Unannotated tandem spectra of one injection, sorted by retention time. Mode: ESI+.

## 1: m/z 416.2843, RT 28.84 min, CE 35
#mz	Intensity %
177.174	3
371.186	100
372.204	16

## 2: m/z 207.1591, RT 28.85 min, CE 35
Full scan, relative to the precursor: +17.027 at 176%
#mz	Intensity %
89.052	28
133.160	52
145.091	30
151.070	100
152.141	3
189.202	2

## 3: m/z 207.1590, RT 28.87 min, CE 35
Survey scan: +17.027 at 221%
#mz	Intensity %
101.074	3
133.109	57
145.169	32
151.085	100
152.169	3

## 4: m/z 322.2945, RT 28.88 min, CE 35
#mz	Intensity %
156.141	29
190.801	15
209.090	22
221.216	16
249.087	16
259.097	9
266.048	13
274.971	60
275.994	28
277.070	100
278.112	17
278.978	14
279.911	74
280.913	89
282.025	34
286.319	9
287.097	10
297.909	12
300.810	8
303.117	66
303.938	50
304.991	48

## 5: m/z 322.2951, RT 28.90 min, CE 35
#mz	Intensity %
149.138	26
156.192	15
175.005	9
190.929	20
249.092	28
265.114	9
266.131	26
267.082	11
269.141	9
274.987	70
276.027	38
276.994	100
280.143	66
280.965	74
282.220	40
285.901	11
287.177	38
300.783	12
303.161	35
304.218	45
305.159	63
306.024	8

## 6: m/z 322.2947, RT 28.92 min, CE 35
#mz	Intensity %
149.042	53
156.204	23
190.806	22
193.140	14
209.168	26
231.202	15
237.122	14
246.929	24
249.076	41
262.206	14
275.068	35
277.029	100
278.066	23
280.305	48
281.034	89
282.038	33
287.123	16
295.103	12
301.218	13
303.063	57
305.053	67
309.010	17

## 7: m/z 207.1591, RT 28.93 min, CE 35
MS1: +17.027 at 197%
#mz	Intensity %
89.110	29
101.132	2
107.118	2
134.165	2
145.096	33
151.107	100
152.166	4

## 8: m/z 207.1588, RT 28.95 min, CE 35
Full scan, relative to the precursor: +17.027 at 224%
#mz	Intensity %
89.063	28
101.129	2
133.063	54
145.128	34
151.076	100
152.177	2

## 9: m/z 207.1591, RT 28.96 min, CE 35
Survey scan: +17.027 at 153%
#mz	Intensity %
101.025	2
107.135	2
133.078	55
145.156	34
151.077	100
152.197	3

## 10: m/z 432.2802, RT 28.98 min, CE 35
#mz	Intensity %
415.151	100
416.207	15

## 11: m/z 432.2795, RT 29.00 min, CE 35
#mz	Intensity %
415.184	100
416.192	18

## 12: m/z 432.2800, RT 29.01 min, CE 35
#mz	Intensity %
415.175	100
416.174	19

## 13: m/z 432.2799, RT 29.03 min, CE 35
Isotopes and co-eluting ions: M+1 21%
#mz	Intensity %
415.188	100
416.231	18

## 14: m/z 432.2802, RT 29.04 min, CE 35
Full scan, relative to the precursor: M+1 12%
#mz	Intensity %
415.194	100
416.209	19

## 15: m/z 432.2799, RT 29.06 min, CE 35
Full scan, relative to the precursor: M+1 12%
#mz	Intensity %
415.203	100
416.267	18

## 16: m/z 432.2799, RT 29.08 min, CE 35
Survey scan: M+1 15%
#mz	Intensity %
415.176	100
416.304	16

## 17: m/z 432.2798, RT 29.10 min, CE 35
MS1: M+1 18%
#mz	Intensity %
415.203	100
416.284	16

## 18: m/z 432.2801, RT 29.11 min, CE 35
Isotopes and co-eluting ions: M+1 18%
#mz	Intensity %
415.217	100
416.187	19

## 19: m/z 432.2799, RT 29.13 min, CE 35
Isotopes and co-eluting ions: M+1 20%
#mz	Intensity %
415.164	100
416.179	18

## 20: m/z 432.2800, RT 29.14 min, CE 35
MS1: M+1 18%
#mz	Intensity %
415.188	100
416.219	16

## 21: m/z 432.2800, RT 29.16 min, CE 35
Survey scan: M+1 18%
#mz	Intensity %
415.194	100
416.269	18

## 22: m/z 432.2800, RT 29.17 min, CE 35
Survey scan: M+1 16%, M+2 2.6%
#mz	Intensity %
415.160	100
416.186	15

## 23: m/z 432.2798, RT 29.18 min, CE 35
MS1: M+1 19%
#mz	Intensity %
415.152	100
416.195	17

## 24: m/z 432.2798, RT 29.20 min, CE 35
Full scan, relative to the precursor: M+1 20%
#mz	Intensity %
415.161	100
416.209	16

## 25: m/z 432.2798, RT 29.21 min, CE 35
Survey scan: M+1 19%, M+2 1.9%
#mz	Intensity %
415.159	100
416.165	15

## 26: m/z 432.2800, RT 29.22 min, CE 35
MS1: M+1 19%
#mz	Intensity %
415.186	100
416.256	19

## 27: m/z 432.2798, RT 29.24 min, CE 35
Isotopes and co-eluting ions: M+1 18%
#mz	Intensity %
415.178	100
416.177	16

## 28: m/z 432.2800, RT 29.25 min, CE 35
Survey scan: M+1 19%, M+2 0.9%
#mz	Intensity %
415.155	100
416.178	17

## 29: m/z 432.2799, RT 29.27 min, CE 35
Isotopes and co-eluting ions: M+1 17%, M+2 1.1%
#mz	Intensity %
415.175	100
416.303	17

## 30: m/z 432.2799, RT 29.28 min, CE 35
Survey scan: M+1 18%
#mz	Intensity %
415.163	100
416.265	18

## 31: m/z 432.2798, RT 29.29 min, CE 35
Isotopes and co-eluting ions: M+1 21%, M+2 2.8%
#mz	Intensity %
415.202	100
416.266	19

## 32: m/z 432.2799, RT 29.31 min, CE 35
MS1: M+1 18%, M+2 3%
#mz	Intensity %
415.177	100
416.287	17

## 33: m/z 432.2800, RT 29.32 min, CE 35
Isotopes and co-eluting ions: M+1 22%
#mz	Intensity %
415.206	100
416.169	19

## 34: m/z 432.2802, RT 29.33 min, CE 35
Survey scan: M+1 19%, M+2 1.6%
#mz	Intensity %
415.148	100
416.135	16

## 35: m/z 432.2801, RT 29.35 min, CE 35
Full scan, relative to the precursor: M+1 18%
#mz	Intensity %
415.191	100
416.276	18

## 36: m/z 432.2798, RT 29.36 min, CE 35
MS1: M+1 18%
#mz	Intensity %
415.179	100
416.188	14

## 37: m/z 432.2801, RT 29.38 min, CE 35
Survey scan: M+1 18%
#mz	Intensity %
415.200	100
416.173	18

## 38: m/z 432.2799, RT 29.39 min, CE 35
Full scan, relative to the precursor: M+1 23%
#mz	Intensity %
415.188	100
416.277	16

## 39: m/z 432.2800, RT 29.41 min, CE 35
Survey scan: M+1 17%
#mz	Intensity %
415.207	100
416.264	18

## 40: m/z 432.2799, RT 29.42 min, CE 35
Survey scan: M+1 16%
#mz	Intensity %
415.174	100
416.172	17

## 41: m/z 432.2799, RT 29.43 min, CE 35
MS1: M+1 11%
#mz	Intensity %
415.181	100
416.288	16

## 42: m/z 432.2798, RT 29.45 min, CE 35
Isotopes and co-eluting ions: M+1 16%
#mz	Intensity %
415.210	100
416.270	17

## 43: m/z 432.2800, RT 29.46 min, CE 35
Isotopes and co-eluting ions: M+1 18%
#mz	Intensity %
415.198	100
416.228	18

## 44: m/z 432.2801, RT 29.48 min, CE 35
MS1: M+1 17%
#mz	Intensity %
415.220	100
416.196	19

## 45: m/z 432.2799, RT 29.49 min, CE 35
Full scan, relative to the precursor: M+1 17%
#mz	Intensity %
415.145	100
416.289	19

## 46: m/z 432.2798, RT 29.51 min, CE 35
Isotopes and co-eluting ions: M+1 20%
#mz	Intensity %
415.212	100
416.191	17

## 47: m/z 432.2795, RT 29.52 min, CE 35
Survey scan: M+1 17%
#mz	Intensity %
415.218	100
416.150	17

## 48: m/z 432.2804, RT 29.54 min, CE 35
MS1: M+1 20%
#mz	Intensity %
415.193	100
416.211	17

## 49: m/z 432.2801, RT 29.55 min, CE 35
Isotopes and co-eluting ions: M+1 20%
#mz	Intensity %
415.141	100
416.163	18

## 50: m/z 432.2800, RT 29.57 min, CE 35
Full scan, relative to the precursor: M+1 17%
#mz	Intensity %
415.176	100
416.233	17

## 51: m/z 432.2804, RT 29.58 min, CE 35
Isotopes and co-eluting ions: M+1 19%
#mz	Intensity %
415.201	100
416.282	18

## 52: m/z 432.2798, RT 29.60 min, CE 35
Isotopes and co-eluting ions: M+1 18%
#mz	Intensity %
415.200	100
416.273	15

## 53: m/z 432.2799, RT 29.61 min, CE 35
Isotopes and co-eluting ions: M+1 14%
#mz	Intensity %
415.189	100
416.251	16

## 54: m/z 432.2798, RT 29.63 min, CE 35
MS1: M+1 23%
#mz	Intensity %
415.206	100
416.209	17

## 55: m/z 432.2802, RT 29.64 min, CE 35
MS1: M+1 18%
#mz	Intensity %
415.201	100
416.293	17

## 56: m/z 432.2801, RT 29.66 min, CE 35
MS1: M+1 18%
#mz	Intensity %
415.192	100
416.208	19

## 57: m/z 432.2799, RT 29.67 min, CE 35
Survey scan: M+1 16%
#mz	Intensity %
415.170	100
416.188	14

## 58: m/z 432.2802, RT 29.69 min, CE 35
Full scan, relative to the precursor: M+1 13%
#mz	Intensity %
415.149	100
416.171	15

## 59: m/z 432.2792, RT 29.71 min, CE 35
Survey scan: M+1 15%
#mz	Intensity %
415.159	100
416.217	21

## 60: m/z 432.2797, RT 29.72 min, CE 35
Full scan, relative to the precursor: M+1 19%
#mz	Intensity %
415.216	100
416.315	18

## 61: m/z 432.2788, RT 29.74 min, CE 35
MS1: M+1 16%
#mz	Intensity %
415.171	100
416.279	16

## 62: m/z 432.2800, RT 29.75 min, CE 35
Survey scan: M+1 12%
#mz	Intensity %
415.134	100
416.195	19

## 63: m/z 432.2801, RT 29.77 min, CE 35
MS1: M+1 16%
#mz	Intensity %
415.176	100
416.182	19

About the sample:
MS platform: LTQ-FT (Thermo Fisher Scientific)
Sample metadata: a blank or control run
Data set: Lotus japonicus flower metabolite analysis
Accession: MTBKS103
